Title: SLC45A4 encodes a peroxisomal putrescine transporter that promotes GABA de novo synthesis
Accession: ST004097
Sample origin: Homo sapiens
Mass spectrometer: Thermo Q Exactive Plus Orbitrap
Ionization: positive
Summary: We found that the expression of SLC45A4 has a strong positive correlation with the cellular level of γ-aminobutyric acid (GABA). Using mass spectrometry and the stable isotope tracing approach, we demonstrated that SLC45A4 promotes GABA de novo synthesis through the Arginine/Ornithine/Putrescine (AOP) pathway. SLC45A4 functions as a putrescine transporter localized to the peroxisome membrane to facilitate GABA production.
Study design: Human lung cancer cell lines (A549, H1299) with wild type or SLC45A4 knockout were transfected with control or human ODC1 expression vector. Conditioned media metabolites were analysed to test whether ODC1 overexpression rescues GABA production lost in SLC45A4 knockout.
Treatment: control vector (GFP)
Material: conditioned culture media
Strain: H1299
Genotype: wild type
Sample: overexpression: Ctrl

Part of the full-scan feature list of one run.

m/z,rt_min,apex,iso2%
166.054,4.70,1.2e5,-
562.895,4.70,6.5e4,-
613.942,4.70,5.4e4,-
521.868,4.70,5.2e4,-
595.915,4.71,8.4e4,-
598.945,4.71,6.6e4,-
586.964,4.71,5.6e4,-
401.208,4.72,1.7e5,-
209.102,4.74,2.9e5,-
402.212,4.74,5.3e4,-
182.191,4.74,5.0e4,-
226.129,4.75,1.8e5,-
102.038,4.75,1.2e5,-
242.100,4.75,1.1e5,-
104.053,4.76,1.5e5,-
375.099,4.76,3.4e5,-
152.203,4.76,1.1e5,-
148.043,4.76,9.8e4,-
397.081,4.76,5.7e4,-
177.038,4.76,5.0e4,-
309.127,4.77,5.8e4,-
166.054,4.78,1.0e5,-
567.942,4.78,4.7e4,-
187.058,4.79,9.7e4,-
581.919,4.79,7.5e4,-
574.913,4.79,7.3e4,-
595.914,4.79,7.2e4,-
307.111,4.79,7.1e4,-
482.406,4.79,6.7e4,-
495.869,4.79,5.4e4,-
227.992,4.81,9.9e4,-
144.102,4.83,2.7e5,-
133.983,4.85,1.9e5,-
574.912,4.87,7.5e4,-
350.327,4.87,6.7e4,-
424.364,4.87,4.8e4,-
177.135,4.91,5.6e4,-
140.068,4.93,8.1e4,-
269.016,4.93,1.3e5,-
279.074,4.94,4.9e4,-
